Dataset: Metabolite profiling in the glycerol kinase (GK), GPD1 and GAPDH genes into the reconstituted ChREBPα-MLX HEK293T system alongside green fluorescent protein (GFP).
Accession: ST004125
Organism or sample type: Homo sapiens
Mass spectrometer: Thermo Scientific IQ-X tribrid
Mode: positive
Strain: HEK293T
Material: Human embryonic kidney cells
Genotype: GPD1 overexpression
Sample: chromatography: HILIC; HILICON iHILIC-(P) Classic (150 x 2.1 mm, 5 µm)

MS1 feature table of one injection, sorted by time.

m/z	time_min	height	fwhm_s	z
198.209	7.91	7.7e4	13	-
260.115	7.91	6.7e4	6	-
589.284	7.91	6.4e4	6	-
401.215	7.91	5.9e4	7	-
613.160	7.91	5.8e4	10	-
304.162	7.93	4.9e5	6	-
146.118	7.93	4.0e5	16	-
131.082	7.93	3.8e5	7	-
152.049	7.93	3.6e5	6	-
219.098	7.93	2.9e5	12	-
246.182	7.93	2.8e5	7	-
234.020	7.93	1.2e5	6	-
113.071	7.93	3.4e4	12	-
101.060	7.96	5.0e5	6	-
146.027	7.96	3.8e5	9	-
100.076	7.96	2.7e5	7	-
439.976	7.98	4.0e5	7	-
411.166	7.98	3.2e5	9	-
184.094	7.98	3.0e5	10	-
395.162	7.98	2.8e5	10	-
235.634	7.98	2.1e5	7	-
255.029	7.98	1.7e5	6	-
345.106	7.98	1.3e5	7	-
230.186	7.98	1.3e5	9	-
353.124	7.98	1.1e5	7	-
397.069	7.98	1.0e5	7	-
271.104	7.98	1.0e5	9	-
491.157	7.98	8.9e4	10	-
427.107	8.01	4.6e5	9	-
120.102	8.01	4.4e5	21	-
102.091	8.01	3.2e5	16	-
315.143	8.01	2.9e5	10	-
389.122	8.01	2.5e5	7	-
238.045	8.01	1.9e5	7	-
242.060	8.01	1.7e5	6	-
405.096	8.01	1.7e5	7	-
320.037	8.01	1.4e5	7	-
263.050	8.01	1.0e5	25	-
371.098	8.01	7.0e4	4	-
91.784	8.03	2.8e5	7	-
91.786	8.03	2.4e5	7	-
183.417	8.03	1.9e5	13	2
184.733	8.03	1.8e5	13	3
431.119	8.03	1.6e5	7	-
254.019	8.03	1.3e5	9	-
407.116	8.03	1.2e5	6	-
369.120	8.03	9.8e4	7	-
452.188	8.03	8.8e4	10	-
80.974	8.03	5.7e4	12	-
122.027	8.03	5.1e4	15	-
127.050	8.03	4.7e4	19	-
125.000	8.05	5.8e5	13	-
547.139	8.05	1.2e5	6	-
186.053	8.05	1.0e5	10	-
130.061	8.05	1.0e5	9	-
378.069	8.08	5.7e5	9	-
203.114	8.08	1.1e5	9	-
364.703	8.08	9.2e4	9	-
252.108	8.10	1.3e5	9	-
210.977	8.13	3.0e5	7	-
363.077	8.13	2.2e5	10	-
190.048	8.13	2.2e5	7	-
394.043	8.13	2.0e5	10	-
327.024	8.13	1.9e5	6	-
112.051	8.13	9.7e4	9	-
88.112	8.15	4.8e5	7	1
195.003	8.15	3.7e5	7	-
250.999	8.15	3.2e5	7	-
175.108	8.15	2.2e5	9	-
199.017	8.15	2.0e5	12	-
352.025	8.15	1.8e5	6	-
235.093	8.15	1.5e5	10	-
442.051	8.15	1.3e5	13	-
302.064	8.15	1.2e5	4	-
367.017	8.15	1.2e5	7	-
405.199	8.15	1.2e5	7	-
184.102	8.15	9.7e4	9	-
416.054	8.15	8.1e4	7	-
380.033	8.15	4.8e4	6	-
552.047	8.15	4.7e4	6	-
255.065	8.18	3.6e5	7	-
218.114	8.18	1.1e5	16	-
451.096	8.18	1.0e5	6	-
258.984	8.18	9.1e4	10	-
497.057	8.18	9.0e4	6	-
291.119	8.18	7.4e4	10	-
164.092	8.18	6.9e4	7	-
276.995	8.18	6.5e4	9	-
325.044	8.20	2.0e5	7	-
113.071	8.20	1.5e5	7	-
490.226	8.20	1.5e5	7	-
296.117	8.20	7.3e4	13	-
111.055	8.20	6.3e4	81	-
130.069	8.20	4.7e4	21	-
177.100	8.20	4.5e4	7	-
133.105	8.20	3.9e4	118	-
205.082	8.23	4.1e5	9	-
276.119	8.23	3.9e5	7	1
191.066	8.23	3.4e5	6	-
187.072	8.23	2.7e5	7	-
